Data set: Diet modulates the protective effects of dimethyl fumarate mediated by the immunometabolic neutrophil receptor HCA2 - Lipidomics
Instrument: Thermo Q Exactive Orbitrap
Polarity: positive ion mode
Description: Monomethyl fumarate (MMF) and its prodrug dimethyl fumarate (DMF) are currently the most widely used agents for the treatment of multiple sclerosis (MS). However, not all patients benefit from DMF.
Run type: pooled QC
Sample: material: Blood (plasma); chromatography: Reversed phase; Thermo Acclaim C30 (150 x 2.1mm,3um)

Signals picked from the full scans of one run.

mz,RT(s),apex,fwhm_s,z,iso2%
816.590,562,1.6e6,19,-,-
793.559,562,1.5e6,15,2,-
1546.074,562,8.1e5,12,-,-
1649.104,562,7.9e5,9,-,-
855.571,562,7.0e5,12,-,-
717.591,566,2.6e6,18,1,-
842.566,566,1.7e6,12,-,-
865.528,566,1.7e6,9,-,-
916.523,566,1.5e6,12,-,-
846.597,566,1.3e6,18,1,-
891.541,566,1.3e6,9,-,-
942.540,566,1.2e6,12,-,-
828.548,566,9.1e5,12,-,-
720.554,568,4.4e6,19,1,-
842.626,568,2.3e6,15,1,-
1533.157,571,5.7e6,9,1,56
575.502,571,4.5e6,16,-,-
898.553,571,3.6e6,31,1,-
1182.866,571,1.9e6,9,2,-
1628.165,571,1.4e6,28,-,-
1602.149,571,1.3e6,28,-,-
1210.353,571,7.9e5,31,-,-
1559.171,574,5.7e6,16,1,-
1528.201,574,4.1e6,9,1,-
1638.142,574,4.0e6,13,1,-
1667.103,574,1.2e6,19,1,62
1207.874,574,1.1e6,13,-,-
846.541,574,1.1e6,22,1,-
1195.873,574,1.0e6,13,1,-
1582.167,574,9.3e5,22,-,-
1222.858,574,8.6e5,16,-,-
1657.120,574,7.4e5,22,-,-
1614.645,574,7.0e5,13,-,-
815.576,574,6.8e5,31,-,-
1691.104,574,6.2e5,31,-,-
1624.634,574,6.0e5,25,-,-
792.084,574,5.7e5,16,-,-
1661.131,574,4.1e5,31,-,-
1796.098,577,4.0e6,13,1,73
1717.119,577,4.0e6,16,1,61
